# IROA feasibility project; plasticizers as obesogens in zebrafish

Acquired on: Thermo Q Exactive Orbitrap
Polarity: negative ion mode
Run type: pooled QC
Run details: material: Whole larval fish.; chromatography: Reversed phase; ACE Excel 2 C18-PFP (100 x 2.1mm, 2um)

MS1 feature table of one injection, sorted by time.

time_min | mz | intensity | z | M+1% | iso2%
1.11 | 314.016 | 6.8e4 | - | - | -
1.12 | 187.022 | 2.0e5 | 1 | 9 | -
1.12 | 163.007 | 1.4e5 | - | - | -
1.12 | 193.017 | 1.3e5 | 1 | 6 | -
1.12 | 290.020 | 8.4e4 | - | - | -
1.12 | 176.994 | 6.9e4 | - | - | -
1.12 | 261.059 | 6.5e4 | - | - | -
1.12 | 231.012 | 9.5e4 | - | - | -
1.12 | 418.904 | 7.7e4 | - | - | -
1.12 | 128.980 | 7.1e4 | - | - | -
1.12 | 312.942 | 1.6e5 | - | - | -
1.12 | 186.965 | 7.0e4 | - | - | -
1.13 | 90.992 | 2.7e5 | 1 | 3 | -
1.14 | 215.016 | 9.9e4 | 1 | 7 | -
1.14 | 130.051 | 7.7e4 | - | - | -
1.14 | 155.010 | 2.8e5 | 1 | 6 | -
1.14 | 112.999 | 2.7e5 | - | - | -
1.14 | 225.044 | 1.9e5 | 1 | 10 | -
1.14 | 111.020 | 1.3e5 | - | - | -
1.14 | 159.004 | 1.3e5 | - | - | -
1.14 | 115.015 | 1.1e5 | - | - | -
1.15 | 306.926 | 4.6e5 | 1 | 7 | -
1.15 | 232.902 | 6.9e4 | - | - | -
1.15 | 218.982 | 3.0e5 | - | - | -
1.15 | 216.929 | 7.2e4 | - | - | -
1.16 | 235.038 | 2.1e5 | 1 | 7 | -
1.16 | 117.986 | 1.2e5 | - | - | -
1.16 | 134.994 | 9.1e4 | - | - | -
1.16 | 158.046 | 6.8e4 | - | - | -
1.16 | 228.012 | 6.5e4 | - | - | -
1.16 | 228.049 | 3.1e5 | - | - | -
1.16 | 169.062 | 1.4e5 | - | - | -
1.17 | 175.025 | 2.0e5 | - | - | -
1.17 | 308.038 | 1.3e5 | - | - | -
1.17 | 221.030 | 1.3e5 | - | - | -
1.17 | 159.030 | 1.2e5 | - | - | -
1.17 | 161.009 | 8.4e4 | - | - | -
1.17 | 203.104 | 2.5e5 | - | - | -
1.17 | 115.021 | 1.8e5 | - | - | -
1.17 | 202.042 | 4.5e5 | - | - | -
1.17 | 115.003 | 3.7e5 | - | - | -
1.17 | 135.018 | 3.0e5 | - | - | -
1.17 | 278.125 | 2.3e5 | - | - | -
1.17 | 147.030 | 2.2e5 | - | - | -
1.17 | 350.952 | 1.3e5 | - | - | -
1.17 | 313.004 | 1.3e5 | - | - | -
1.17 | 189.046 | 7.8e4 | - | - | -
1.18 | 74.024 | 2.3e5 | - | - | -
1.18 | 144.030 | 2.2e5 | - | - | -
1.18 | 203.014 | 1.6e5 | - | - | -
1.18 | 173.009 | 1.4e5 | - | - | -
1.18 | 217.083 | 7.4e4 | - | - | -
1.18 | 145.014 | 3.3e5 | - | - | -
1.18 | 217.012 | 2.7e5 | - | - | -
1.18 | 191.020 | 2.2e5 | - | - | -
1.18 | 232.975 | 2.2e5 | - | - | -
1.18 | 313.052 | 2.1e5 | - | - | -
1.18 | 92.031 | 1.6e5 | - | - | -
1.19 | 224.023 | 2.4e5 | - | - | -
1.19 | 306.962 | 1.6e5 | - | - | -
1.19 | 84.008 | 1.4e5 | - | - | -
1.19 | 90.992 | 3.6e5 | - | - | -
1.19 | 306.997 | 2.7e5 | - | - | -
1.20 | 375.021 | 1.6e5 | - | - | -
1.20 | 209.066 | 1.4e5 | - | - | -
1.20 | 72.992 | 4.2e5 | - | - | -
1.20 | 208.983 | 1.5e5 | - | - | -
1.20 | 269.025 | 1.4e5 | - | - | -
1.20 | 103.004 | 5.4e5 | - | - | -
1.20 | 154.996 | 6.8e4 | - | - | -
1.21 | 96.969 | 5.0e5 | - | - | -
1.21 | 135.030 | 3.1e5 | - | - | -
1.21 | 245.028 | 2.3e5 | - | - | -
1.21 | 188.045 | 5.3e5 | - | - | -
1.21 | 197.068 | 4.1e5 | - | - | -
1.21 | 128.035 | 2.5e5 | - | - | -
1.21 | 129.017 | 5.7e5 | - | - | -
1.21 | 244.992 | 5.0e5 | - | - | -
1.21 | 105.019 | 3.2e5 | - | - | -
1.21 | 100.987 | 2.2e5 | - | - | -
1.21 | 264.965 | 1.8e5 | - | - | -
1.21 | 159.030 | 1.4e5 | - | - | -
1.21 | 130.998 | 8.0e4 | - | - | -
1.21 | 131.046 | 7.3e4 | - | - | -
1.21 | 119.035 | 2.5e5 | - | - | -
1.21 | 125.001 | 2.0e5 | - | - | -
1.21 | 163.025 | 1.3e5 | - | - | -
1.22 | 278.125 | 5.1e5 | - | - | -
1.22 | 188.093 | 2.0e5 | - | - | -
1.22 | 187.001 | 1.6e5 | - | - | -
1.22 | 88.012 | 1.4e5 | - | - | -
1.22 | 217.082 | 2.0e5 | - | - | -
1.22 | 101.024 | 1.5e5 | - | - | -
1.22 | 203.042 | 1.1e5 | - | - | -
1.22 | 173.093 | 9.9e4 | - | - | -
1.22 | 262.972 | 1.6e5 | - | - | -
1.22 | 155.046 | 1.2e5 | - | - | -
1.23 | 163.061 | 8.1e4 | - | - | -
1.23 | 323.007 | 6.6e4 | - | - | -
1.23 | 221.012 | 6.6e4 | - | - | -
1.23 | 88.983 | 2.2e5 | - | - | -
1.23 | 169.062 | 1.5e5 | - | - | -
1.23 | 176.936 | 1.2e5 | - | - | -
1.23 | 130.014 | 1.1e5 | - | - | -
1.24 | 146.983 | 3.4e5 | - | - | -
1.24 | 75.008 | 7.5e4 | - | - | -
1.24 | 174.041 | 7.1e4 | - | - | -
1.24 | 232.939 | 7.0e4 | - | - | -
1.24 | 202.005 | 6.8e4 | - | - | -
1.24 | 343.995 | 6.5e4 | - | - | -
1.24 | 148.980 | 1.1e5 | - | - | -
1.25 | 187.108 | 2.8e5 | - | - | -
1.25 | 324.092 | 1.3e5 | 1 | 10 | -
1.25 | 91.029 | 2.3e5 | - | - | -
1.26 | 231.068 | 1.5e5 | 1 | 6 | -
1.26 | 118.015 | 8.4e4 | - | - | -
1.26 | 88.983 | 2.4e5 | - | - | -
1.26 | 245.065 | 7.9e4 | - | - | -
1.27 | 218.982 | 3.5e5 | 1 | 9 | -
1.27 | 83.024 | 6.9e4 | - | - | -
1.28 | 146.028 | 5.2e5 | - | - | -
1.28 | 88.004 | 2.2e5 | - | - | -
1.28 | 148.025 | 7.8e4 | - | - | -
1.28 | 206.067 | 8.5e4 | - | - | -
1.29 | 91.028 | 1.5e5 | - | - | -
1.29 | 129.031 | 7.5e4 | - | - | -
1.30 | 146.046 | 2.0e5 | 1 | 5 | -
1.31 | 201.968 | 9.6e4 | - | - | -
1.32 | 89.111 | 6.8e4 | - | - | -
1.32 | 89.075 | 1.6e5 | - | - | -
1.32 | 88.899 | 1.5e5 | - | - | -
1.33 | 91.028 | 8.6e4 | - | - | -
1.33 | 88.902 | 8.9e4 | - | - | -
1.33 | 91.028 | 7.6e4 | - | - | -
1.34 | 291.084 | 5.3e5 | 1 | 12 | -
1.34 | 335.074 | 1.3e5 | 1 | 12 | -
1.34 | 245.077 | 4.3e5 | 1 | 11 | -
1.34 | 335.109 | 1.5e5 | 1 | 14 | -
1.34 | 112.999 | 7.2e4 | - | - | -
1.34 | 146.946 | 6.7e4 | - | - | -
1.35 | 281.054 | 1.9e5 | 1 | 13 | 30
1.36 | 216.929 | 9.8e4 | - | - | -
1.36 | 164.039 | 8.3e4 | - | - | -
1.37 | 175.072 | 7.7e4 | - | - | -
1.37 | 204.980 | 7.2e4 | - | - | -
1.38 | 216.030 | 4.5e5 | 1 | 8 | -
1.38 | 89.074 | 1.4e5 | - | - | -
1.38 | 260.021 | 9.8e4 | 1 | 7 | -
1.38 | 260.057 | 7.2e4 | - | - | -
1.39 | 278.002 | 1.4e5 | - | - | -
1.39 | 132.995 | 9.8e4 | - | - | -
1.40 | 311.050 | 1.3e5 | - | - | -
1.40 | 153.030 | 9.9e4 | - | - | -
1.40 | 333.056 | 5.7e5 | 1 | 14 | -
1.40 | 174.041 | 2.5e5 | 1 | 7 | -
1.40 | 89.009 | 1.6e5 | - | - | -
1.40 | 355.039 | 8.5e4 | 1 | 17 | -
1.42 | 418.904 | 1.0e5 | - | - | -
1.43 | 129.030 | 9.5e4 | - | - | -
1.44 | 227.103 | 7.2e4 | - | - | -
1.44 | 100.988 | 7.7e4 | - | - | -
1.45 | 88.902 | 9.5e4 | - | - | -
1.45 | 102.956 | 8.5e4 | - | - | -
1.45 | 89.075 | 1.9e5 | - | - | -
1.46 | 88.899 | 1.6e5 | - | - | -
1.46 | 100.988 | 7.5e4 | - | - | -
1.46 | 228.959 | 2.1e5 | - | - | -
1.46 | 312.942 | 1.7e5 | - | - | -
1.46 | 88.965 | 1.6e5 | - | - | -
1.48 | 119.035 | 1.6e5 | - | - | -
1.50 | 259.007 | 8.8e4 | - | - | -
1.50 | 185.057 | 4.4e5 | 1 | 8 | -
1.51 | 90.027 | 1.6e5 | - | - | -
1.52 | 186.965 | 8.0e4 | - | - | -
1.53 | 232.902 | 7.7e4 | - | - | -
1.53 | 88.902 | 7.5e4 | - | - | -
1.53 | 88.899 | 1.1e5 | - | - | -
1.54 | 184.097 | 1.6e5 | 1 | 12 | -
1.54 | 89.011 | 1.2e5 | - | - | -
1.55 | 156.975 | 3.7e5 | - | - | -
1.55 | 346.056 | 1.5e5 | - | - | -
1.56 | 89.074 | 1.5e5 | - | - | -
1.56 | 173.056 | 7.8e4 | - | - | -
1.57 | 89.076 | 1.8e5 | - | - | -
1.57 | 100.988 | 7.1e4 | - | - | -
1.57 | 88.899 | 1.7e5 | - | - | -
1.58 | 101.024 | 1.6e5 | - | - | -
1.58 | 240.997 | 1.5e5 | 1 | 6 | -
1.59 | 197.006 | 2.9e5 | - | - | -
1.59 | 167.046 | 9.5e4 | - | - | -
1.59 | 123.056 | 1.9e5 | 1 | 5 | -
1.59 | 85.029 | 9.3e4 | - | - | -
1.60 | 219.992 | 1.5e5 | - | - | -
1.60 | 258.978 | 9.5e4 | - | - | -
1.60 | 176.002 | 6.9e4 | - | - | -
1.60 | 100.988 | 6.5e4 | - | - | -
1.63 | 115.004 | 1.2e5 | - | - | -
1.65 | 89.075 | 1.2e5 | - | - | -
1.65 | 164.927 | 9.3e4 | - | - | -
1.65 | 180.973 | 7.1e4 | - | - | -
1.65 | 88.901 | 1.1e5 | - | - | -
1.65 | 240.928 | 7.3e4 | - | - | -
1.65 | 146.961 | 1.7e5 | - | - | -
1.65 | 116.035 | 1.6e5 | - | - | -
1.66 | 267.109 | 1.0e5 | 1 | 13 | -
1.67 | 218.946 | 2.1e5 | 1 | 7 | -
1.67 | 84.990 | 1.0e5 | - | - | -
1.67 | 306.926 | 5.4e5 | 1 | 8 | -
1.67 | 262.935 | 2.1e5 | - | - | -
1.67 | 89.076 | 8.1e4 | - | - | -
1.68 | 89.010 | 1.4e5 | - | - | -
1.68 | 198.936 | 9.2e4 | - | - | -
1.68 | 242.943 | 9.3e4 | - | - | -
1.68 | 146.939 | 8.0e4 | - | - | -
1.68 | 190.928 | 8.7e4 | - | - | -
1.69 | 100.988 | 7.6e4 | - | - | -
1.70 | 172.940 | 1.5e5 | - | - | -
1.71 | 103.040 | 2.3e5 | - | - | -
1.71 | 88.965 | 1.6e5 | - | - | -
1.73 | 253.093 | 3.6e5 | 1 | 11 | -
1.74 | 257.994 | 2.5e5 | 1 | 9 | -
1.74 | 150.017 | 2.0e5 | - | - | -
1.74 | 347.040 | 1.7e5 | 1 | 10 | -
1.74 | 185.994 | 1.6e5 | - | - | -
1.74 | 89.075 | 1.5e5 | - | - | -
1.74 | 345.973 | 1.1e5 | 1 | 10 | -
1.74 | 88.899 | 1.1e5 | - | - | -
1.74 | 301.983 | 9.2e4 | - | - | -
1.74 | 88.902 | 9.1e4 | - | - | -
1.75 | 165.005 | 1.2e5 | - | - | -
1.75 | 129.033 | 1.0e5 | - | - | -
1.75 | 226.012 | 1.0e5 | - | - | -
1.75 | 341.031 | 8.3e4 | 1 | 11 | -
1.75 | 256.094 | 7.3e4 | - | - | -
1.75 | 385.019 | 7.0e4 | - | - | -
1.76 | 172.025 | 1.9e5 | - | - | -
1.76 | 126.020 | 1.1e5 | - | - | -
1.76 | 100.988 | 1.0e5 | - | - | -
1.76 | 390.974 | 6.7e4 | - | - | -
1.77 | 89.011 | 1.1e5 | - | - | -
1.77 | 380.017 | 8.7e4 | - | - | -
1.77 | 502.038 | 8.3e4 | 1 | 18 | -
1.77 | 296.064 | 4.2e5 | 1 | 16 | -
1.78 | 96.020 | 6.6e4 | - | - | -
1.78 | 134.994 | 1.7e5 | - | - | -
1.78 | 280.002 | 1.6e5 | - | - | -
1.78 | 166.800 | 1.1e5 | - | - | -
1.78 | 189.002 | 3.7e5 | - | - | -
1.78 | 167.245 | 3.2e5 | - | - | -
1.78 | 89.074 | 1.3e5 | - | - | -
1.78 | 335.689 | 1.1e5 | - | - | -
1.78 | 184.024 | 7.2e4 | - | - | -
1.79 | 541.027 | 2.3e5 | - | - | -
1.79 | 335.683 | 1.2e5 | - | - | -
1.79 | 230.025 | 9.3e4 | - | - | -
1.79 | 447.027 | 7.1e4 | - | - | -
1.79 | 693.087 | 8.5e4 | - | - | -
1.79 | 462.992 | 2.3e5 | 1 | 21 | -
1.79 | 268.033 | 1.3e5 | - | - | -
1.79 | 291.022 | 6.8e4 | - | - | -
1.79 | 81.008 | 6.5e4 | - | - | -
1.80 | 124.014 | 3.7e5 | - | - | -
1.80 | 671.104 | 8.5e4 | - | - | -
1.80 | 157.037 | 6.8e4 | - | - | -
1.80 | 285.011 | 4.1e5 | - | - | -
1.80 | 334.041 | 3.4e5 | - | - | -
1.80 | 525.061 | 1.8e5 | 1 | 12 | -
1.80 | 183.016 | 1.5e5 | - | - | -
1.80 | 259.020 | 1.5e5 | - | - | -
1.80 | 503.079 | 1.2e5 | - | - | -
1.80 | 165.005 | 9.2e4 | - | - | -
1.80 | 303.021 | 2.5e5 | - | - | -
1.80 | 397.049 | 2.4e5 | - | - | -
1.80 | 142.026 | 1.3e5 | - | - | -
1.80 | 96.020 | 7.9e4 | - | - | -
1.80 | 264.987 | 6.8e4 | - | - | -
1.81 | 547.040 | 1.6e5 | 1 | 18 | -
1.81 | 185.032 | 1.5e5 | - | - | -
1.81 | 287.026 | 6.6e4 | - | - | -
1.81 | 166.800 | 1.3e5 | - | - | -
1.81 | 166.794 | 2.6e5 | - | - | -
1.82 | 384.958 | 3.2e5 | - | - | -
1.82 | 356.023 | 7.6e4 | - | - | -
1.82 | 381.031 | 2.5e5 | 1 | 17 | -
1.82 | 419.001 | 1.8e5 | - | - | -
1.83 | 359.048 | 1.7e5 | 1 | 15 | -
1.83 | 100.988 | 8.8e4 | - | - | -
1.83 | 87.008 | 2.9e5 | - | - | -
1.84 | 296.979 | 2.8e5 | - | - | -
1.84 | 92.007 | 8.0e4 | - | - | -
1.84 | 235.008 | 5.7e5 | 1 | 6 | -
1.84 | 340.968 | 9.8e4 | - | - | -
1.84 | 173.009 | 9.0e4 | - | - | -
1.85 | 111.009 | 3.3e5 | 1 | 7 | -
1.85 | 89.009 | 1.7e5 | - | - | -
1.85 | 217.016 | 8.3e4 | - | - | -
1.85 | 224.980 | 8.2e4 | - | - | -
1.86 | 302.996 | 2.4e5 | 1 | 13 | -
1.86 | 88.966 | 1.5e5 | - | - | -
1.87 | 89.075 | 2.0e5 | - | - | -
1.87 | 130.051 | 3.7e5 | 1 | 7 | -
1.88 | 145.061 | 8.8e4 | - | - | -
1.88 | 85.004 | 3.7e5 | - | - | -
1.88 | 165.005 | 9.5e4 | - | - | -
1.88 | 146.939 | 6.9e4 | - | - | -
1.90 | 89.076 | 9.3e4 | - | - | -
1.90 | 242.943 | 8.4e4 | - | - | -
1.90 | 190.928 | 8.3e4 | - | - | -
1.90 | 88.902 | 7.2e4 | - | - | -
1.91 | 151.007 | 8.5e4 | - | - | -
1.94 | 88.899 | 1.5e5 | - | - | -
1.94 | 173.046 | 1.1e5 | - | - | -
1.95 | 221.054 | 3.9e5 | 1 | 10 | -
1.95 | 265.044 | 1.4e5 | 1 | 11 | -
1.95 | 283.024 | 1.1e5 | 1 | 12 | -
1.95 | 197.056 | 7.9e4 | - | - | -
1.95 | 211.025 | 6.6e4 | - | - | -
1.95 | 89.077 | 8.1e4 | - | - | -
1.96 | 88.966 | 1.2e5 | - | - | -
1.97 | 89.075 | 1.9e5 | - | - | -
1.97 | 173.093 | 1.1e5 | 1 | 6 | -
1.98 | 88.901 | 1.4e5 | - | - | -
1.98 | 137.035 | 1.0e5 | - | - | -
1.98 | 157.012 | 8.3e4 | - | - | -
1.99 | 136.028 | 1.7e5 | - | - | -
1.99 | 171.007 | 1.5e5 | - | - | -
1.99 | 137.047 | 2.4e5 | 1 | 7 | -
1.99 | 247.008 | 1.2e5 | - | - | -
1.99 | 203.018 | 4.6e5 | - | - | -
1.99 | 164.927 | 8.0e4 | - | - | -
2.00 | 232.974 | 1.3e5 | 1 | 6 | -
2.00 | 271.006 | 9.8e4 | - | - | -
2.00 | 161.009 | 4.9e5 | - | - | -
2.00 | 271.031 | 1.1e5 | - | - | -
2.01 | 146.961 | 1.8e5 | - | - | -
2.01 | 115.004 | 1.2e5 | - | - | -
2.01 | 87.008 | 1.9e5 | - | - | -
2.02 | 89.075 | 1.4e5 | - | - | -
2.02 | 100.988 | 7.8e4 | - | - | -
2.02 | 88.899 | 1.5e5 | - | - | -
2.03 | 222.991 | 2.3e5 | 1 | 10 | -
2.03 | 129.019 | 1.7e5 | 1 | 8 | -
2.07 | 89.010 | 1.6e5 | - | - | -
2.07 | 172.031 | 7.0e4 | 1 | 21 | -
2.07 | 291.039 | 1.3e5 | 1 | 7 | -
2.08 | 229.069 | 4.1e5 | 1 | 9 | -
2.08 | 232.998 | 3.8e5 | 1 | 7 | -
2.08 | 215.018 | 3.4e5 | - | - | -
2.08 | 147.030 | 2.6e5 | 1 | 6 | -
2.08 | 221.066 | 9.4e4 | 1 | 7 | -
2.08 | 143.032 | 9.3e4 | - | - | -
2.08 | 89.076 | 9.1e4 | - | - | -
2.08 | 88.901 | 7.6e4 | - | - | -
2.08 | 215.073 | 6.5e4 | - | - | -
2.09 | 276.987 | 1.4e5 | 1 | 5 | -
2.09 | 160.998 | 1.2e5 | - | - | -
2.11 | 89.075 | 2.3e5 | - | - | -
2.12 | 88.899 | 1.9e5 | - | - | -
2.12 | 100.988 | 8.3e4 | - | - | -
2.13 | 184.000 | 1.4e5 | - | - | -
2.14 | 240.928 | 7.1e4 | - | - | -
2.14 | 242.943 | 9.7e4 | - | - | -
2.16 | 188.056 | 1.5e5 | 1 | 10 | -
2.17 | 133.050 | 2.1e5 | 1 | 9 | -
2.17 | 147.066 | 1.8e5 | 1 | 8 | -
2.18 | 132.995 | 7.5e4 | - | - | -
2.18 | 88.040 | 1.1e5 | - | - | -
2.19 | 198.074 | 4.3e5 | 1 | 8 | -
2.19 | 145.037 | 1.3e5 | - | - | -
2.19 | 260.046 | 2.8e5 | 1 | 10 | -
2.19 | 198.038 | 1.3e5 | - | - | -
2.19 | 174.077 | 1.1e5 | 1 | 7 | -
2.19 | 304.034 | 7.6e4 | 1 | 11 | -
2.20 | 152.047 | 1.3e5 | - | - | -
2.21 | 89.075 | 1.8e5 | - | - | -
2.22 | 88.901 | 1.0e5 | - | - | -
2.22 | 162.839 | 6.9e4 | - | - | -
2.22 | 160.842 | 7.9e4 | - | - | -
2.24 | 206.989 | 7.1e4 | - | - | -
2.24 | 185.007 | 2.1e5 | 1 | 8 | -
2.24 | 139.001 | 1.4e5 | - | - | -
2.24 | 89.076 | 1.1e5 | - | - | -
2.25 | 228.996 | 2.9e5 | - | - | -
2.25 | 257.028 | 1.4e5 | 1 | 6 | -
2.25 | 73.029 | 3.2e5 | 1 | 5 | -
2.25 | 99.008 | 1.2e5 | - | - | -
2.26 | 188.002 | 2.5e5 | - | - | -
2.27 | 243.049 | 2.5e5 | 1 | 9 | -
2.28 | 215.018 | 4.8e5 | 1 | 7 | 4
2.28 | 101.024 | 1.2e5 | - | - | -
2.29 | 320.977 | 9.1e4 | - | - | -
2.29 | 90.992 | 3.4e5 | - | - | -
2.29 | 215.073 | 2.1e5 | 1 | 13 | -
2.29 | 143.032 | 1.7e5 | - | - | -
2.29 | 291.039 | 1.6e5 | 1 | 15 | -
2.29 | 276.987 | 1.4e5 | - | - | -
2.29 | 172.031 | 7.4e4 | 1 | 10 | -
2.29 | 92.007 | 7.1e4 | - | - | -
2.30 | 232.998 | 3.3e5 | 1 | 8 | -
2.30 | 160.999 | 1.5e5 | - | - | -
